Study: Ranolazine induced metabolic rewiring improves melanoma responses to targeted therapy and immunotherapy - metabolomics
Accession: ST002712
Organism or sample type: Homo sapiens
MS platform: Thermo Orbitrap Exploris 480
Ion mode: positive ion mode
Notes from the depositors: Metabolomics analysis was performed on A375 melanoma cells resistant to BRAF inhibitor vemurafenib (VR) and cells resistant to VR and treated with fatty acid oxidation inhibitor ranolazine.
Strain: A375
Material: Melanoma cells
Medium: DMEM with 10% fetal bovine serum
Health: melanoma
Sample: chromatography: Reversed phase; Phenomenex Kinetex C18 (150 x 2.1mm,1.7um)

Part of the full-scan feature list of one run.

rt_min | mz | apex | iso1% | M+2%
2.86 | 181.108 | 4.8e4 | - | -
2.86 | 480.309 | 4.4e4 | - | -
2.87 | 234.132 | 7.5e5 | 27 | -
2.87 | 254.645 | 2.7e5 | 30 | -
2.87 | 188.000 | 2.2e5 | - | -
2.87 | 757.556 | 1.5e5 | - | -
2.87 | 357.246 | 6.5e4 | 65 | -
2.87 | 721.558 | 5.4e4 | - | -
2.87 | 798.602 | 5.1e4 | - | -
2.87 | 724.528 | 4.9e5 | 51 | 11
2.87 | 523.382 | 3.7e5 | 72 | -
2.87 | 748.528 | 3.1e5 | 49 | -
2.87 | 722.512 | 1.6e5 | 46 | -
2.87 | 794.606 | 1.5e5 | - | -
2.87 | 811.605 | 1.5e5 | - | -
2.87 | 84.621 | 1.1e5 | - | -
2.87 | 774.544 | 1.1e5 | - | -
2.87 | 87.401 | 9.8e4 | - | -
2.87 | 768.588 | 9.4e4 | 51 | -
2.87 | 745.558 | 9.2e4 | - | -
2.87 | 793.558 | 8.8e4 | - | -
2.87 | 777.562 | 8.7e4 | 23 | -
2.87 | 783.069 | 8.6e4 | - | -
2.87 | 745.593 | 8.4e4 | - | -
2.87 | 255.645 | 8.0e4 | - | -
2.87 | 796.077 | 7.5e4 | - | -
2.87 | 800.617 | 6.1e4 | 56 | -
2.87 | 834.600 | 6.1e4 | - | -
2.87 | 820.622 | 5.9e4 | 52 | -
2.87 | 789.610 | 5.3e4 | - | -
2.87 | 770.606 | 4.6e4 | - | -
2.87 | 732.590 | 4.4e4 | - | -
2.87 | 755.541 | 4.4e4 | - | -
2.88 | 378.757 | 3.1e5 | 44 | -
2.88 | 683.543 | 2.8e5 | 38 | 10
2.88 | 738.537 | 6.9e4 | 64 | -
2.88 | 688.521 | 6.7e4 | 63 | -
2.88 | 748.578 | 6.2e4 | 50 | -
2.88 | 348.311 | 4.4e4 | - | -
2.88 | 239.237 | 2.4e5 | 21 | -
2.88 | 425.338 | 5.5e4 | - | -
2.88 | 221.226 | 5.1e4 | - | -
2.89 | 795.573 | 1.3e5 | 75 | -
2.89 | 795.609 | 7.4e4 | 39 | -
2.89 | 235.132 | 9.6e4 | 41 | -
2.90 | 236.130 | 4.5e4 | - | -
2.91 | 213.619 | 4.8e4 | - | -
2.91 | 100.063 | 1.5e5 | - | -
2.91 | 438.379 | 7.5e4 | 24 | -
2.91 | 738.033 | 5.9e4 | - | -
2.91 | 350.327 | 5.7e4 | - | -
2.91 | 482.405 | 4.8e4 | - | -
2.92 | 111.020 | 4.0e5 | - | -
2.92 | 399.308 | 1.1e5 | 28 | -
2.92 | 573.396 | 5.0e4 | - | -
2.92 | 423.308 | 5.0e4 | - | -
2.92 | 381.131 | 2.6e5 | 21 | -
2.92 | 355.282 | 9.8e4 | - | -
2.92 | 394.353 | 9.7e4 | 26 | -
2.92 | 86.952 | 6.7e4 | - | -
2.93 | 112.018 | 1.8e5 | - | -
2.93 | 685.436 | 1.1e5 | - | -
2.93 | 233.134 | 4.6e4 | - | -
2.93 | 740.557 | 5.3e4 | 50 | -
2.94 | 111.020 | 4.5e5 | - | -
2.94 | 141.959 | 1.2e5 | - | -
2.94 | 572.894 | 8.1e4 | - | -
2.94 | 111.522 | 5.6e4 | - | -
2.94 | 99.512 | 4.4e4 | - | -
2.94 | 182.985 | 3.3e5 | 8 | -
2.94 | 256.264 | 2.5e5 | - | -
2.94 | 284.331 | 2.1e5 | - | -
2.94 | 169.145 | 1.3e5 | - | -
2.94 | 177.113 | 1.1e5 | - | -
2.94 | 72.081 | 1.0e5 | - | -
2.94 | 181.145 | 9.8e4 | - | -
2.94 | 194.140 | 9.6e4 | - | -
2.94 | 179.129 | 8.9e4 | - | -
2.94 | 154.134 | 8.1e4 | - | -
2.94 | 192.124 | 8.1e4 | - | -
2.94 | 208.156 | 6.6e4 | - | -
2.94 | 196.156 | 6.2e4 | - | -
2.94 | 726.505 | 5.6e4 | - | -
2.94 | 166.134 | 5.3e4 | - | -
2.94 | 130.134 | 4.8e4 | - | -
2.95 | 123.079 | 5.9e5 | - | -
2.95 | 110.071 | 5.5e5 | - | -
2.95 | 131.082 | 1.6e5 | - | -
2.95 | 86.079 | 1.0e5 | - | -
2.95 | 129.066 | 8.4e4 | - | -
2.95 | 121.064 | 8.3e4 | - | -
2.95 | 808.583 | 5.7e5 | - | -
2.95 | 756.552 | 3.2e5 | - | -
2.95 | 686.439 | 6.3e4 | - | -
2.95 | 550.150 | 5.9e4 | - | -
2.95 | 816.589 | 4.8e4 | - | -
2.95 | 522.376 | 4.4e4 | - | -
2.96 | 540.447 | 4.4e4 | - | -
2.97 | 161.082 | 2.1e5 | - | -
2.97 | 549.150 | 1.2e5 | - | -
2.97 | 175.098 | 1.0e5 | - | -
2.97 | 174.090 | 8.5e4 | - | -
2.97 | 496.421 | 6.5e4 | - | -
2.97 | 176.093 | 4.8e4 | - | -
2.97 | 188.093 | 4.5e4 | - | -
2.98 | 452.395 | 1.6e5 | 22 | -
2.98 | 457.350 | 1.4e5 | 35 | -
2.98 | 285.335 | 5.1e4 | - | -
2.98 | 87.092 | 8.7e5 | - | -
2.98 | 128.118 | 6.9e5 | 6 | -
2.98 | 126.103 | 5.7e5 | - | -
2.98 | 234.132 | 4.8e5 | - | -
2.98 | 97.076 | 4.7e5 | - | -
2.98 | 111.092 | 4.6e5 | 4 | -
2.98 | 112.087 | 4.3e5 | - | -
2.98 | 153.113 | 3.3e5 | - | -
2.98 | 122.071 | 2.9e5 | - | -
2.98 | 95.061 | 2.6e5 | - | -
2.98 | 98.071 | 2.4e5 | - | -
2.98 | 99.092 | 2.0e5 | - | -
2.98 | 155.129 | 2.0e5 | - | -
2.98 | 408.368 | 2.0e5 | 26 | -
2.98 | 151.098 | 1.9e5 | - | -
2.98 | 167.129 | 1.9e5 | - | -
2.98 | 413.324 | 1.9e5 | 25 | -
2.98 | 138.103 | 1.8e5 | - | -
2.98 | 136.087 | 1.8e5 | - | -
2.98 | 70.065 | 1.8e5 | - | -
2.98 | 96.068 | 1.6e5 | - | -
2.98 | 107.061 | 1.5e5 | - | -
2.98 | 72.081 | 1.4e5 | - | -
2.98 | 140.118 | 1.4e5 | - | -
2.98 | 114.103 | 1.2e5 | - | -
2.98 | 160.074 | 9.6e4 | - | -
2.98 | 115.087 | 8.2e4 | - | -
2.98 | 101.108 | 8.2e4 | - | -
2.98 | 206.140 | 7.6e4 | - | -
2.98 | 137.082 | 7.0e4 | - | -
2.98 | 142.134 | 6.3e4 | - | -
2.98 | 115.123 | 5.8e4 | - | -
2.98 | 139.098 | 5.4e4 | - | -
2.98 | 142.098 | 4.5e4 | - | -
2.98 | 210.171 | 4.4e4 | - | -
2.98 | 119.082 | 4.3e4 | - | -
2.99 | 140.082 | 9.4e5 | - | -
2.99 | 114.074 | 1.5e5 | - | -
2.99 | 100.063 | 1.2e5 | - | -
2.99 | 72.044 | 9.9e4 | - | -
2.99 | 71.060 | 5.9e4 | - | -
2.99 | 257.267 | 5.8e4 | - | -
2.99 | 171.160 | 4.4e4 | - | -
3.00 | 369.298 | 1.9e5 | 25 | -
3.00 | 175.098 | 7.3e4 | - | -
3.00 | 353.266 | 5.2e4 | - | -
3.01 | 809.586 | 2.8e5 | - | -
3.02 | 151.098 | 1.5e5 | - | -
3.03 | 140.068 | 1.5e5 | - | -
3.04 | 299.110 | 6.0e5 | - | -
3.04 | 144.982 | 5.6e5 | 5 | 49
3.04 | 408.308 | 2.7e5 | 25 | -
3.04 | 174.128 | 2.3e5 | - | -
3.04 | 226.180 | 2.3e5 | 11 | -
3.04 | 277.128 | 2.1e5 | 16 | -
3.04 | 364.342 | 2.0e5 | 21 | -
3.04 | 100.112 | 1.6e5 | - | -
3.04 | 184.986 | 1.5e5 | - | -
3.04 | 102.128 | 1.3e5 | - | -
3.04 | 228.196 | 1.2e5 | - | -
3.04 | 110.522 | 1.2e5 | - | -
3.04 | 609.340 | 7.4e4 | - | -
3.04 | 376.319 | 7.2e4 | - | -
3.04 | 186.981 | 7.2e4 | - | -
3.04 | 383.204 | 7.0e4 | - | -
3.04 | 675.423 | 6.7e4 | 45 | -
3.04 | 90.507 | 6.5e4 | - | -
3.04 | 752.559 | 5.5e4 | - | -
3.04 | 139.988 | 5.3e4 | - | -
3.04 | 88.112 | 5.2e4 | - | -
3.04 | 766.572 | 5.0e4 | - | -
3.04 | 775.546 | 5.0e4 | - | -
3.04 | 209.154 | 6.6e4 | - | -
3.04 | 244.191 | 4.9e4 | - | -
3.04 | 203.091 | 4.8e4 | - | -
3.05 | 294.155 | 5.4e4 | - | -
3.05 | 217.105 | 1.0e5 | - | -
3.06 | 170.096 | 1.2e5 | - | -
3.06 | 300.113 | 7.7e4 | - | -
3.06 | 195.123 | 5.4e4 | - | -
3.06 | 586.374 | 4.4e4 | - | -
3.06 | 146.980 | 2.5e5 | - | -
3.08 | 123.079 | 8.7e5 | 7 | 5
3.08 | 128.118 | 7.9e5 | - | -
3.08 | 163.098 | 7.7e5 | 9 | -
3.08 | 97.076 | 6.3e5 | - | -
3.08 | 111.092 | 5.9e5 | - | -
3.08 | 110.071 | 5.8e5 | - | -
3.08 | 126.103 | 5.5e5 | - | -
3.08 | 95.061 | 4.9e5 | - | -
3.08 | 112.087 | 4.0e5 | - | -
3.08 | 98.071 | 3.7e5 | - | -
